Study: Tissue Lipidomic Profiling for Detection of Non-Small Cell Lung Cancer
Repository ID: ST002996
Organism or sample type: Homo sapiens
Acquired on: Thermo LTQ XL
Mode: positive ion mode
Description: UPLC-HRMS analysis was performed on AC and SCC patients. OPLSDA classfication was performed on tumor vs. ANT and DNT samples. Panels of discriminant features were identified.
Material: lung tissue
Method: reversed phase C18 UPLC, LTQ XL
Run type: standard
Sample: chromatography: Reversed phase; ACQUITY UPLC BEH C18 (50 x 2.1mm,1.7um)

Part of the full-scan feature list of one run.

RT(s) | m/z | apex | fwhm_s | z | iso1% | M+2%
484 | 239.148 | 2.0e3 | 14 | - | - | -
484 | 104.087 | 1.8e3 | 19 | - | - | -
484 | 143.080 | 1.8e3 | 63 | - | - | -
484 | 189.317 | 1.5e3 | 100 | - | - | -
484 | 189.370 | 1.4e3 | 83 | - | - | -
484 | 54.002 | 1.1e3 | 17 | - | - | -
486 | 186.044 | 4.9e3 | 39 | - | - | -
486 | 392.289 | 4.0e3 | 22 | - | - | -
486 | 796.943 | 3.9e3 | 121 | - | - | -
486 | 79.022 | 2.5e3 | 17 | - | - | -
489 | 430.409 | 1.5e4 | 39 | - | - | -
489 | 74.095 | 1.4e4 | 199 | - | - | -
489 | 212.150 | 4.0e3 | 26 | - | - | -
489 | 237.092 | 2.8e3 | 26 | - | - | -
489 | 429.390 | 2.0e3 | 14 | - | - | -
489 | 88.551 | 1.8e3 | 44 | - | - | -
489 | 205.119 | 1.7e3 | 24 | - | - | -
489 | 97.075 | 1.7e3 | 53 | - | - | -
489 | 149.022 | 1.7e3 | 12 | - | - | -
491 | 610.178 | 2.6e3 | 17 | - | - | -
491 | 1229.907 | 1.9e3 | 36 | - | - | -
491 | 388.394 | 1.6e3 | 32 | - | - | -
491 | 189.311 | 1.3e3 | 110 | - | - | -
491 | 1142.241 | 1.3e3 | 27 | - | - | -
493 | 97.038 | 2.8e3 | 58 | - | - | -
493 | 382.329 | 1.9e3 | 17 | - | - | -
493 | 136.074 | 1.8e3 | 117 | - | - | -
493 | 289.225 | 1.6e3 | 22 | - | - | -
493 | 189.327 | 1.5e3 | 83 | - | - | -
493 | 132.002 | 1.4e3 | 34 | - | - | -
493 | 199.190 | 1.0e3 | 19 | - | - | -
496 | 164.144 | 2.9e3 | 34 | - | - | -
496 | 967.274 | 2.6e3 | 17 | - | - | -
496 | 619.061 | 2.3e3 | 15 | - | - | -
496 | 370.292 | 2.2e3 | 15 | - | - | -
496 | 122.125 | 2.0e3 | 17 | - | - | -
496 | 284.293 | 1.6e3 | 39 | - | - | -
496 | 189.320 | 1.4e3 | 78 | - | - | -
496 | 281.164 | 1.1e3 | 19 | - | - | -
498 | 61.064 | 5.2e4 | 24 | - | - | -
498 | 568.560 | 9.1e3 | 17 | 1 | 45 | -
498 | 100.075 | 8.4e3 | 12 | - | - | -
498 | 197.319 | 7.2e3 | 7 | - | - | -
498 | 301.138 | 3.0e3 | 78 | - | - | -
498 | 384.358 | 2.1e3 | 29 | - | - | -
498 | 255.193 | 1.4e3 | 29 | - | - | -
498 | 182.984 | 1.3e3 | 22 | - | - | -
498 | 115.085 | 1.3e3 | 15 | - | - | -
498 | 279.091 | 1.1e3 | 17 | - | - | -
501 | 120.043 | 2.0e4 | 34 | - | - | -
501 | 166.087 | 2.2e3 | 32 | - | - | -
501 | 174.128 | 1.8e3 | 17 | - | - | -
503 | 169.125 | 1.7e3 | 22 | - | - | -
506 | 118.085 | 5.4e4 | 48 | - | - | -
506 | 161.070 | 5.0e3 | 79 | - | - | -
506 | 139.049 | 2.5e3 | 29 | - | - | -
506 | 339.342 | 2.4e3 | 34 | - | - | -
506 | 388.389 | 1.9e3 | 32 | - | - | -
506 | 288.920 | 1.7e3 | 17 | - | - | -
506 | 218.210 | 1.6e3 | 17 | - | - | -
506 | 282.927 | 1.2e3 | 12 | - | - | -
508 | 151.095 | 3.0e4 | 41 | - | - | -
508 | 384.335 | 3.0e3 | 36 | - | - | -
508 | 431.385 | 3.0e3 | 44 | - | - | -
508 | 273.252 | 1.6e3 | 32 | - | - | -
508 | 213.151 | 1.3e3 | 19 | - | - | -
510 | 96.047 | 7.1e3 | 51 | - | - | -
510 | 796.957 | 3.3e3 | 24 | - | - | -
510 | 158.964 | 2.6e3 | 32 | - | - | -
510 | 240.181 | 2.0e3 | 34 | - | - | -
510 | 246.242 | 1.6e3 | 34 | - | - | -
510 | 95.059 | 1.4e3 | 27 | - | - | -
510 | 204.122 | 1.3e3 | 12 | - | - | -
510 | 268.102 | 1.3e3 | 17 | - | - | -
510 | 189.312 | 1.1e3 | 22 | - | - | -
513 | 254.158 | 1.8e3 | 17 | - | - | -
513 | 240.145 | 1.4e3 | 32 | - | - | -
513 | 181.132 | 1.2e3 | 27 | - | - | -
515 | 61.064 | 4.7e4 | 10 | - | - | -
515 | 111.090 | 1.4e4 | 112 | - | - | -
515 | 431.414 | 2.0e3 | 22 | - | - | -
515 | 226.950 | 1.5e3 | 27 | - | - | -
515 | 393.288 | 1.4e3 | 34 | - | - | -
518 | 152.070 | 1.8e4 | 19 | - | - | -
518 | 338.332 | 2.4e3 | 29 | - | - | -
518 | 429.391 | 2.1e3 | 39 | - | - | -
518 | 132.103 | 1.6e3 | 17 | - | - | -
518 | 99.054 | 1.4e3 | 24 | - | - | -
518 | 191.064 | 1.4e3 | 15 | - | - | -
518 | 174.111 | 1.3e3 | 39 | - | - | -
518 | 89.070 | 1.2e3 | 15 | - | - | -
520 | 168.122 | 4.8e4 | 137 | - | - | -
520 | 90.090 | 3.1e4 | 68 | - | - | -
520 | 125.985 | 3.3e3 | 34 | - | - | -
520 | 176.106 | 2.8e3 | 75 | - | - | -
520 | 143.080 | 2.1e3 | 34 | - | - | -
520 | 119.088 | 1.8e3 | 29 | - | - | -
520 | 338.321 | 1.7e3 | 19 | - | - | -
520 | 401.370 | 1.7e3 | 39 | - | - | -
520 | 68.783 | 1.6e3 | 39 | - | - | -
